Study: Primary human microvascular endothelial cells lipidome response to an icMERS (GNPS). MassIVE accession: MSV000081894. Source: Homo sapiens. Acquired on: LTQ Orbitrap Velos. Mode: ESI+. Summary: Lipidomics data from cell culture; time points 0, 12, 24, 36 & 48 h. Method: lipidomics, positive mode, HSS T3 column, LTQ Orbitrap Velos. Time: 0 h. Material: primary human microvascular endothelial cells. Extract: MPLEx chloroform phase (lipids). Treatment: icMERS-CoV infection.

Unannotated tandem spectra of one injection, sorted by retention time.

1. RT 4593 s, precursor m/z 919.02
[341.3994, 4] [356.4418, 4]
[370.4341, 4] [562.7372, 8]
[564.0104, 4] [575.7443, 3]
[576.8041, 12] [577.6451, 3]
[590.8225, 9] [591.8226, 8]
[600.6598, 3] [603.5272, 3]
[605.7014, 13] [619.6652, 6]
[633.7130, 5] [638.9282, 6]
[643.9313, 5] [646.8146, 7]
[647.6878, 3] [662.7660, 3]
[677.6487, 3] [680.9852, 9]
[718.9127, 3] [733.7894, 7]
[748.8122, 3] [788.4700, 3]
[828.9790, 4] [859.8350, 3]
[861.8195, 3] [873.1679, 12]
[884.1108, 15] [889.1087, 3]
[901.0472, 66] [902.0896, 100]
[910.2291, 6] [911.8653, 3]

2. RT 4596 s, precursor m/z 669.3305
[151.1230, 2] [277.3372, 5]
[295.3063, 74] [339.9898, 24]
[552.6718, 27] [606.8249, 2]
[611.7473, 4] [649.9379, 2]
[650.8372, 11] [652.2605, 100]

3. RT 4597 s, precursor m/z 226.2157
[56.9465, 3] [58.0580, 24]
[87.0461, 3] [100.1396, 59]
[114.0454, 3] [123.1392, 4]
[127.1214, 4] [136.1647, 2]
[138.1678, 16] [139.1769, 2]
[152.1284, 30] [155.1675, 18]
[166.1533, 54] [168.1023, 10]
[169.2057, 54] [180.2196, 78]
[184.1363, 6] [185.1455, 14]
[192.2316, 11] [193.2166, 25]
[208.1858, 100] [209.1617, 59]

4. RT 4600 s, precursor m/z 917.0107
[552.5817, 2] [594.5976, 2]
[882.0690, 4] [883.0875, 3]
[899.1259, 31] [900.0854, 100]

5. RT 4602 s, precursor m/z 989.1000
[351.3491, 2] [370.3156, 2]
[624.8606, 2] [648.8549, 3]
[661.7804, 5] [689.5331, 5]
[717.7555, 5] [719.8119, 3]
[845.7656, 2] [892.2620, 3]
[922.7314, 2] [926.2848, 3]
[929.1743, 2] [934.1876, 3]
[952.0429, 3] [957.3458, 6]
[958.6346, 4] [971.3408, 45]
[972.2561, 100]

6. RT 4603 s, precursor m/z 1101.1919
[410.3917, 2] [520.0884, 2]
[620.5793, 2] [687.6607, 3]
[689.7014, 4] [715.7573, 7]
[717.6739, 3] [801.9799, 6]
[827.9332, 5] [829.9496, 3]
[847.9779, 3] [936.2769, 2]
[947.3069, 3] [1025.3707, 5]
[1026.3010, 6] [1045.7736, 5]
[1048.2537, 24] [1054.4746, 2]
[1065.2246, 6] [1066.2865, 66]
[1067.3026, 2] [1083.1813, 42]
[1084.2592, 100] [1098.3021, 2]
[1101.1982, 42]

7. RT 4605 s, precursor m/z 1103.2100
[1067.1049, 7] [1068.1921, 10]
[1085.2278, 100] [1086.1781, 6]

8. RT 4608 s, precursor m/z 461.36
[99.0781, 42] [113.0891, 7]
[141.1099, 83] [149.0544, 6]
[155.0893, 63] [167.1339, 3]
[286.1789, 2] [289.1710, 100]
[302.0277, 4] [303.1613, 73]
[307.3014, 44] [321.2771, 28]
[403.4114, 3] [443.5364, 6]
[444.3832, 4]

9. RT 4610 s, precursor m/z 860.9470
[184.0729, 11] [272.2953, 1]
[282.3147, 2] [296.3304, 6]
[300.3252, 27] [328.3565, 2]
[338.3770, 2] [352.3926, 4]
[356.3878, 15] [842.9400, 5]
[860.9485, 100]

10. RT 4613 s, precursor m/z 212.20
[135.1557, 5] [139.1626, 5]
[141.1841, 88] [154.1854, 23]
[156.1522, 5] [166.2161, 100]
[170.0575, 17] [178.2140, 17]
[184.2242, 4] [194.2035, 92]
[195.1793, 66]

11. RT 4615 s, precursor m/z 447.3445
[85.0981, 24] [99.1236, 17]
[141.1267, 79] [148.9938, 4]
[287.3434, 2] [289.1043, 100]
[307.1896, 30]

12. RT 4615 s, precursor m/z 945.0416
[97.1005, 13] [111.1167, 12]
[120.8715, 4] [137.0359, 4]
[174.1495, 4] [283.9886, 4]
[295.0773, 4] [300.3270, 10]
[302.8929, 4] [322.8142, 4]
[356.3877, 11] [386.2622, 4]
[426.2669, 4] [456.7446, 5]
[460.4146, 4] [463.1653, 5]
[470.9130, 4] [555.4211, 5]
[575.6935, 4] [769.0278, 4]
[899.6022, 5] [927.0278, 10]
[945.0468, 100]

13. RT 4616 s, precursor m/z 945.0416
[927.0261, 18] [928.0700, 100]

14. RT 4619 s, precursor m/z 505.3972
[108.0735, 23] [137.0130, 25]
[151.0922, 61] [161.1879, 24]
[163.1003, 38] [169.1572, 17]
[182.1622, 35] [193.2389, 58]
[229.2791, 17] [235.2642, 20]
[268.2681, 60] [270.2633, 60]
[281.0946, 32] [287.3500, 20]
[300.6846, 60] [309.2130, 46]
[332.2657, 46] [333.2954, 67]
[337.2418, 23] [350.3662, 25]
[355.3440, 31] [361.3801, 56]
[365.3807, 27] [377.2756, 88]
[379.4310, 35] [390.1915, 19]
[393.4097, 67] [435.4839, 27]
[445.4734, 58] [447.3032, 100]
[463.7176, 37] [469.4311, 51]
[478.4627, 56] [488.5395, 90]
[495.4207, 17] [497.2285, 34]

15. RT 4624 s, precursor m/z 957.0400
[921.9290, 22] [938.9755, 26]
[940.0552, 100]

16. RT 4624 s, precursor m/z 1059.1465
[100.9651, 32] [172.7909, 29]
[201.1298, 34] [212.9758, 30]
[243.9906, 29] [317.7688, 28]
[341.9216, 26] [389.1041, 36]
[412.2330, 33] [414.0641, 34]
[491.9605, 35] [624.9910, 28]
[668.9839, 28] [971.3148, 32]
[1059.1439, 100]

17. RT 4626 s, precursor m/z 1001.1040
[309.8008, 2] [321.2832, 2]
[370.3478, 8] [412.6631, 5]
[464.5469, 4] [510.6800, 3]
[550.5977, 2] [551.7502, 2]
[606.7977, 4] [646.7755, 3]
[661.6115, 3] [698.8621, 2]
[729.8275, 2] [732.8687, 2]
[744.8018, 2] [747.3918, 2]
[760.1443, 3] [761.4722, 2]
[817.2426, 5] [844.3000, 2]
[886.1911, 3] [889.9479, 2]
[902.3202, 4] [903.1778, 5]
[904.1898, 2] [941.0311, 4]
[946.1599, 2] [965.5773, 4]
[966.3153, 3] [982.5994, 16]
[983.2994, 41] [984.2510, 100]
[985.0363, 4]

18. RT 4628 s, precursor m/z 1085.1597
[992.2457, 3] [1011.2747, 6]
[1032.2173, 17] [1050.1907, 100]
[1067.3822, 22] [1068.2493, 42]

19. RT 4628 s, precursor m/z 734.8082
[184.0729, 36] [300.3255, 2]
[310.3460, 7] [328.3563, 100]
[338.3770, 7] [356.3877, 41]
[734.8116, 4]

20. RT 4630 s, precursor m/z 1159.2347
[251.0996, 15] [308.2725, 17]
[369.4128, 21] [428.2449, 16]
[554.2842, 23] [580.7946, 12]
[661.0432, 13] [728.9692, 15]
[742.6131, 18] [836.8907, 11]
[843.4041, 14] [939.1388, 20]
[1004.0781, 34] [1006.1710, 26]
[1027.1331, 18] [1031.3857, 12]
[1033.1329, 11] [1052.2122, 15]
[1057.1344, 12] [1075.2269, 14]
[1076.4331, 33] [1088.3602, 30]
[1090.5194, 13] [1094.2810, 78]
[1095.3817, 19] [1102.0498, 66]
[1103.1754, 65] [1104.5496, 17]
[1106.2738, 53] [1110.2645, 20]
[1113.0631, 16] [1116.8597, 52]
[1120.1349, 16] [1123.3947, 62]
[1141.4799, 100] [1142.2814, 26]

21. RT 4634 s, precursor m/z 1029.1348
[197.1503, 3] [253.2178, 3]
[323.3249, 4] [370.3643, 8]
[521.6427, 2] [620.6151, 2]
[663.6586, 2] [729.8674, 3]
[776.6423, 3] [861.1082, 2]
[872.0417, 3] [887.2603, 2]
[891.6971, 4] [983.2246, 2]
[987.1703, 3] [991.1261, 2]
[993.2646, 6] [994.2648, 6]
[997.2800, 3] [1011.1328, 39]
[1012.1709, 100] [1013.5270, 2]
[1020.7561, 2]

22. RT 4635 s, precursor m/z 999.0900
[452.4161, 2] [577.2593, 2]
[645.8629, 3] [660.6829, 2]
[661.9288, 2] [662.7703, 3]
[674.6505, 2] [684.8463, 2]
[697.8024, 3] [716.7161, 3]
[771.9764, 2] [772.8568, 3]
[774.9319, 3] [786.0566, 2]
[828.1684, 6] [884.1643, 3]
[885.0740, 3] [901.1187, 11]
[915.1149, 3] [925.0522, 3]
[941.1807, 3] [942.0809, 3]
[943.2692, 2] [957.0045, 4]
[962.5739, 3] [964.0128, 27]
[965.0245, 4] [967.2126, 3]
[969.1834, 4] [981.1542, 57]
[982.1494, 100] [982.9434, 3]

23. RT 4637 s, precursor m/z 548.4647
[179.0185, 8] [180.1973, 15]
[188.9377, 6] [193.2183, 6]
[228.9996, 7] [231.1687, 10]
[264.2107, 19] [265.3265, 12]
[270.2672, 15] [285.3474, 9]
[292.1808, 8] [305.1493, 7]
[313.3487, 9] [339.2210, 8]
[351.2556, 9] [387.3646, 5]
[407.4008, 9] [416.9323, 15]
[431.3040, 7] [439.1807, 5]
[457.4542, 10] [462.6920, 8]
[463.5157, 10] [464.3636, 11]
[474.4404, 6] [488.3253, 11]
[490.3184, 60] [491.4210, 20]
[513.1541, 22] [517.5076, 10]
[518.5924, 9] [528.2095, 11]
[530.4782, 100] [531.4364, 43]
[532.4539, 13] [539.9258, 18]

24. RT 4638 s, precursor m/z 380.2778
[151.0782, 10] [167.1848, 9]
[172.0842, 4] [187.0809, 10]
[204.2133, 13] [227.1797, 10]
[243.1293, 30] [246.1681, 14]
[259.1953, 6] [266.2901, 25]
[272.1165, 7] [279.1449, 13]
[287.2729, 5] [295.2442, 8]
[304.1558, 14] [307.2000, 11]
[320.3576, 27] [321.7978, 50]
[324.3021, 17] [335.2243, 11]
[338.6953, 29] [348.2552, 9]
[362.3520, 100] [363.3806, 61]

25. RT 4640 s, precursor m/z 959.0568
[646.7598, 17] [647.9014, 13]
[941.1585, 45] [942.1348, 100]

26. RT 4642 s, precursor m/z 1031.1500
[195.1330, 2] [226.1926, 3]
[233.2582, 2] [279.1915, 3]
[323.2294, 3] [343.2199, 3]
[347.3550, 3] [356.3654, 20]
[370.4510, 2] [372.4289, 3]
[389.2690, 3] [449.4707, 2]
[520.4191, 3] [577.3047, 2]
[580.5453, 3] [609.6403, 2]
[624.5374, 4] [630.6915, 5]
[676.7654, 2] [706.8772, 3]
[730.1240, 3] [737.7109, 2]
[778.9980, 3] [792.8632, 4]
[796.7581, 4] [872.1504, 4]
[895.3674, 2] [943.2551, 2]
[945.9692, 2] [956.6793, 2]
[959.1114, 2] [981.9998, 3]
[996.1787, 2] [999.0637, 3]
[1013.2137, 32] [1014.1957, 100]

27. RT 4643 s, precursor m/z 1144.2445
[304.1833, 6] [361.2629, 3]
[367.3320, 12] [487.2993, 2]
[536.0367, 3] [555.3884, 9]
[576.5178, 2] [578.6142, 3]
[588.5392, 3] [602.9435, 3]
[624.6868, 2] [766.6690, 2]
[790.0018, 2] [838.0292, 3]
[852.0040, 4] [866.0064, 3]
[892.6245, 13] [949.2598, 3]
[965.6331, 3] [983.9334, 5]
[991.1647, 8] [1015.2095, 2]
[1017.3423, 2] [1029.2123, 3]
[1048.4358, 5] [1089.1050, 3]
[1090.1532, 16] [1092.3728, 6]
[1102.1021, 3] [1106.6699, 4]
[1109.0564, 10] [1110.4739, 13]
[1127.3043, 100] [1128.3145, 4]
[1129.1130, 4] [1140.1000, 3]

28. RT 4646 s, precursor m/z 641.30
[211.2549, 2] [267.2515, 44]
[340.0255, 15] [368.7595, 2]
[454.3907, 2] [524.6016, 13]
[564.6053, 2] [581.4197, 3]
[585.5326, 3] [597.9217, 3]
[621.9867, 7] [623.4457, 36]
[624.3053, 100]

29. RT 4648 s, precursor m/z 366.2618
[87.9970, 6] [142.0389, 5]
[253.1665, 4] [261.1964, 3]
[278.9129, 5] [284.3129, 4]
[291.2158, 2] [304.2878, 4]
[306.1879, 7] [307.6791, 3]
[309.0363, 100] [311.2723, 4]
[318.3366, 3] [330.2595, 2]
[331.4021, 2] [340.1217, 25]
[348.1617, 19] [349.3515, 13]

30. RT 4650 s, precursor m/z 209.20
[149.0419, 100] [167.1074, 54]
[168.0538, 2] [191.0790, 96]

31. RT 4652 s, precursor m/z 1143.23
[276.0659, 6] [348.3773, 4]
[457.2774, 4] [494.6602, 5]
[495.7338, 4] [512.4454, 3]
[513.5800, 4] [543.4426, 7]
[757.1126, 3] [763.6650, 6]
[780.5701, 3] [794.5895, 4]
[818.1489, 6] [885.3862, 3]
[888.3986, 4] [915.0962, 5]
[930.8910, 6] [970.3587, 6]
[976.0540, 4] [990.0955, 5]
[1017.1104, 3] [1032.1873, 7]
[1045.3235, 4] [1055.0903, 3]
[1067.1052, 6] [1071.2505, 5]
[1080.5172, 3] [1087.2151, 5]
[1088.2834, 19] [1097.3517, 4]
[1107.2780, 10] [1108.3018, 16]
[1115.3252, 5] [1125.3381, 100]
[1126.3201, 48] [1127.1627, 8]

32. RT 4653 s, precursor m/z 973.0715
[328.8264, 6] [339.2451, 10]
[433.5260, 6] [440.4717, 9]
[520.9483, 4] [577.2739, 6]
[594.9598, 4] [603.6356, 9]
[608.7094, 19] [632.8414, 5]
[634.7677, 10] [646.7214, 13]
[649.1141, 6] [650.9181, 12]
[651.8701, 6] [661.8752, 6]
[665.2320, 14] [668.1466, 7]
[674.0953, 11] [677.1129, 5]
[699.9026, 5] [705.7735, 9]
[765.8259, 5] [769.9812, 5]
[819.1618, 4] [851.9604, 9]
[885.3289, 4] [898.3062, 8]
[900.2060, 6] [901.1161, 16]
[930.2445, 9] [936.4987, 10]
[937.4438, 7] [946.4545, 4]
[955.4650, 37] [956.2976, 100]

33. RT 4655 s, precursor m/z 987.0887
[295.2668, 3] [300.3763, 3]
[351.3423, 3] [631.8496, 5]
[665.0660, 2] [687.8859, 4]
[690.4635, 2] [888.8853, 2]
[968.1253, 5] [969.3750, 39]
[970.2705, 100]

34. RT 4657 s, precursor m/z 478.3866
[168.0095, 15] [169.0671, 3]
[195.1572, 5] [198.1967, 4]
[204.2355, 6] [214.1184, 5]
[222.9529, 9] [259.3196, 4]
[279.2487, 17] [284.3544, 4]
[293.3643, 7] [294.0779, 4]
[297.2307, 11] [321.2419, 5]
[347.9257, 6] [369.3698, 4]
[373.2843, 7] [376.3944, 7]
[378.7028, 3] [391.3350, 4]
[392.4838, 8] [404.1533, 5]
[407.2553, 5] [420.4109, 15]
[421.3325, 8] [427.3321, 3]
[433.4370, 5] [435.3512, 3]
[442.7370, 5] [443.4056, 6]
[447.4847, 3] [450.6678, 5]
[460.4193, 100] [461.4436, 53]
[462.5479, 6] [470.0923, 5]

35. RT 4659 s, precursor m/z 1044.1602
[258.2920, 8] [300.2608, 9]
[315.3669, 19] [328.3278, 13]
[356.3805, 11] [428.2322, 9]
[525.5089, 13] [578.8971, 24]
[588.0323, 9] [688.5350, 11]
[690.7382, 13] [736.6708, 10]
[770.0739, 22] [779.0745, 10]
[791.6318, 9] [805.0447, 18]
[807.0656, 15] [834.4532, 15]
[849.4171, 11] [864.8349, 13]
[888.8993, 15] [891.2760, 14]
[898.6836, 18] [961.3296, 24]
[963.2851, 17] [972.2001, 15]
[987.0792, 10] [990.1849, 9]
[1007.1304, 20] [1009.4849, 8]
[1010.2832, 10] [1016.3364, 9]
[1026.5238, 33] [1027.2812, 100]
[1028.2651, 97] [1037.2378, 9]

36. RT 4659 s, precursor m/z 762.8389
[184.0728, 16] [300.3251, 4]
[338.3768, 10] [356.3875, 100]
[762.8472, 2]

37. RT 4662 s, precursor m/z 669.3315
[295.2526, 81] [295.8607, 3]
[329.2653, 2] [340.1028, 34]
[464.4002, 3] [534.7396, 2]
[552.6917, 57] [597.8849, 3]
[611.6770, 5] [634.5242, 3]
[642.5856, 2] [650.2106, 3]
[651.1010, 16] [652.2161, 100]

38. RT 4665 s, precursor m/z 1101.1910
[98.9319, 28] [134.9597, 28]
[201.1267, 82] [246.8606, 24]
[269.3321, 29] [400.1544, 33]
[408.9825, 28] [411.8626, 29]
[447.5224, 24] [471.5439, 33]
[520.2540, 30] [534.1843, 25]
[545.5876, 27] [614.5448, 28]
[632.9037, 26] [685.9094, 38]
[693.3409, 37] [744.2656, 32]
[807.6802, 31] [912.8433, 28]
[953.2645, 30] [978.5649, 25]
[1101.1908, 100]

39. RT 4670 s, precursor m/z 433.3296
[99.1067, 16] [127.1161, 80]
[141.1502, 89] [149.0380, 24]
[235.0622, 2] [273.7271, 4]
[275.1277, 100] [289.2052, 93]
[293.2372, 31] [307.2788, 22]
[318.8879, 2] [320.9661, 10]
[323.0155, 12] [375.2922, 3]
[415.4367, 12] [416.3214, 8]

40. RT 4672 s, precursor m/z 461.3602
[83.1121, 9] [99.1241, 50]
[113.1517, 10] [141.1384, 90]
[149.0678, 10] [155.1398, 80]
[167.1204, 4] [286.9715, 3]
[289.2668, 100] [303.2162, 75]
[307.2085, 45] [321.2393, 38]
[443.3497, 8] [444.3572, 2]
[453.3891, 2]
